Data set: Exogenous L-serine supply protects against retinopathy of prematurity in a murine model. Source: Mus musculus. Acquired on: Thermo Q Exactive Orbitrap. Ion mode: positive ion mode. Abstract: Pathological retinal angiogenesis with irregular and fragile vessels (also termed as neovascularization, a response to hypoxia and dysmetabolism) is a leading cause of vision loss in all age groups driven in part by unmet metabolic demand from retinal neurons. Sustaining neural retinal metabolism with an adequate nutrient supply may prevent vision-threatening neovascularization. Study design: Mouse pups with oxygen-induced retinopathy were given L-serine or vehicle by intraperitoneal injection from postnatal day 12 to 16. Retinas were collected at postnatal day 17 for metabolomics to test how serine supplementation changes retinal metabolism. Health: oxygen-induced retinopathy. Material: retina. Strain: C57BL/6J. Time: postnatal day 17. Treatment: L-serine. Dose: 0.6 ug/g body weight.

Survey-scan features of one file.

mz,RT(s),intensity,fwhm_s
508.0017,778,1.3e5,12
360.1485,778,9.4e4,14
336.1387,778,8.9e4,11
350.1545,778,6.1e4,10
164.0911,778,5.8e4,8
388.1799,778,4.7e4,9
384.1135,778,3.2e4,11
250.9868,778,2.9e4,9
141.1382,778,2.8e4,13
204.0857,778,2.6e4,9
132.1036,779,1.6e5,9
248.0754,779,1.6e5,7
136.0614,779,1.2e5,16
192.0316,779,6.0e4,16
138.0545,779,3.6e4,16
116.0635,779,3.1e4,16
314.0735,779,2.6e4,8
130.0765,779,2.5e4,12
161.1298,780,1.5e5,12
101.0600,780,1.0e5,17
131.0813,780,8.6e4,10
147.0102,780,7.6e4,17
157.0735,780,4.6e4,10
338.0751,780,4.2e4,7
197.9876,780,3.9e4,15
122.0811,782,2.9e5,10
241.1285,782,2.3e5,12
220.0028,782,1.3e5,19
164.0842,782,5.9e4,12
482.1967,782,2.6e4,6
164.0076,783,1.7e5,30
130.0609,783,1.5e5,9
343.0110,783,1.2e5,20
108.0558,783,1.1e5,19
103.9557,783,9.4e4,15
261.0359,783,9.2e4,9
244.0392,783,8.6e4,15
213.1225,783,8.0e4,30
367.0474,783,6.0e4,10
84.0561,783,3.3e4,10
338.3404,783,3.1e4,19
424.0631,784,2.2e5,9
266.1223,784,1.0e5,11
104.0896,784,9.1e4,4
466.0191,784,7.2e4,17
137.0455,784,5.9e4,15
565.0820,784,5.5e4,11
179.9815,784,3.4e4,25
160.1700,786,2.7e5,12
70.0657,786,2.4e5,11
115.0866,786,1.6e5,11
146.1245,786,1.4e5,12
177.0993,786,6.5e4,12
133.0969,786,4.6e4,9
97.0763,786,4.5e4,18
130.0972,786,3.7e4,12
248.1116,786,3.7e4,9
589.0277,786,3.2e4,14
91.0546,786,2.9e4,11
145.0136,786,2.6e4,9
160.0960,787,2.7e5,11
308.0898,787,1.5e5,9
355.0177,787,1.2e5,8
114.0549,787,1.1e5,11
123.0551,787,9.3e4,15
141.9957,787,6.0e4,8
249.0707,787,5.0e4,7
142.0573,787,4.8e4,13
404.0244,787,4.5e4,11
74.0718,787,2.6e4,17
87.0295,788,3.2e5,7
159.0397,788,5.8e4,11
141.0654,788,4.8e4,16
128.0703,788,4.7e4,12
78.3587,788,4.6e4,13
159.1130,788,4.4e4,12
100.6464,788,3.6e4,8
372.5437,790,8.6e4,9
198.0838,790,7.3e4,7
271.1311,790,5.7e4,16
389.1307,790,5.2e4,13
353.8426,790,3.2e4,27
187.1554,790,3.1e4,13
157.2629,790,3.0e4,25
279.5787,790,2.8e4,28
91.6856,790,2.8e4,13
86.8214,790,2.7e4,12
207.0180,791,1.7e5,11
82.0656,791,1.4e5,11
305.0262,791,1.1e5,20
744.0810,791,8.6e4,9
103.7761,791,6.0e4,15
165.9918,791,5.3e4,11
104.3665,791,5.1e4,15
479.0486,791,3.9e4,9
233.1123,791,3.8e4,5
574.8134,791,2.8e4,9
69.8938,791,2.7e4,11
338.0292,792,2.3e5,11
245.0887,792,1.7e5,11
209.0162,792,8.5e4,8
84.6885,792,5.1e4,9
441.0929,792,4.3e4,5
214.0579,792,4.2e4,12
225.1258,792,3.9e4,32
282.1172,792,3.8e4,13
299.9689,792,3.0e4,27
67.1588,792,2.9e4,9
69.8683,792,2.8e4,11
274.1498,794,5.0e4,9
78.3600,794,3.8e4,9
120.9660,794,3.6e4,33
183.0434,794,3.5e4,8
167.9900,794,2.6e4,11
87.0570,795,9.6e4,4
69.0235,795,6.6e4,9
446.1856,795,4.6e4,13
364.9930,795,3.3e4,16
105.9537,796,6.6e4,28
78.3590,796,5.6e4,12
422.9771,796,3.1e4,21
160.1801,796,3.0e4,5
69.8944,796,2.9e4,9
86.0456,799,1.2e5,13
428.1752,799,2.7e4,8
263.0863,800,4.2e4,9
298.0515,800,3.7e4,8
241.9846,800,3.2e4,16
431.1011,802,1.1e5,8
449.0757,802,6.6e4,8
465.0500,802,3.3e4,6
144.9499,802,2.9e4,34
606.0830,803,8.7e4,9
444.0304,803,8.5e4,9
152.0562,803,5.5e4,14
233.1234,803,2.6e4,10
84.0449,804,1.4e5,22
118.1089,804,7.8e4,8
98.9845,804,7.1e4,11
405.0083,806,7.0e4,8
352.1162,806,4.0e4,8
598.0669,806,3.7e4,9
268.1030,806,2.6e4,12
120.0654,807,1.4e5,16
83.0496,807,5.4e4,12
176.9609,807,5.2e4,12
145.0131,807,3.3e4,45
184.1156,809,1.3e5,3
246.0787,809,5.6e4,19
318.1761,809,5.5e4,15
347.0731,809,4.7e4,8
363.9975,809,3.8e4,7
160.0963,809,3.3e4,19
111.0747,809,3.0e4,14
132.0492,809,2.9e4,34
325.0911,811,6.9e4,10
284.0317,811,4.5e4,8
128.0704,811,3.3e4,8
342.0161,811,3.3e4,7
222.0284,812,1.7e5,11
389.1198,812,9.5e4,7
385.0581,812,6.8e4,10
183.8913,813,6.0e4,22
172.0713,813,4.7e4,11
451.1415,813,4.3e4,23
78.3596,813,3.1e4,32
166.0258,815,7.3e4,16
126.0030,815,4.7e4,11
367.0112,815,4.1e4,21
100.6464,815,4.1e4,20
115.5384,815,4.0e4,18
69.8934,815,3.7e4,19
78.3275,815,3.6e4,15
183.3882,815,3.6e4,22
184.7607,815,3.6e4,18
157.2611,815,3.4e4,23
80.9735,815,3.3e4,19
462.1608,815,3.0e4,27
84.6871,816,6.1e4,15
105.9538,816,6.0e4,32
162.0869,816,5.9e4,11
133.9974,816,3.7e4,9
279.5778,816,2.9e4,20
257.0887,816,2.8e4,14
116.0635,816,2.7e4,64
130.0860,816,2.6e4,19
127.0039,816,2.5e4,10
67.0076,816,2.5e4,16
263.0492,818,1.7e5,37
372.1225,818,1.3e5,24
166.0624,818,7.8e4,21
298.5689,818,6.5e4,6
88.4602,818,5.1e4,9
100.6470,818,5.0e4,22
78.3588,818,4.9e4,19
69.8939,818,3.7e4,24
684.1021,818,3.3e4,8
187.1549,818,2.9e4,16
69.0111,818,2.8e4,13
489.8023,818,2.7e4,8
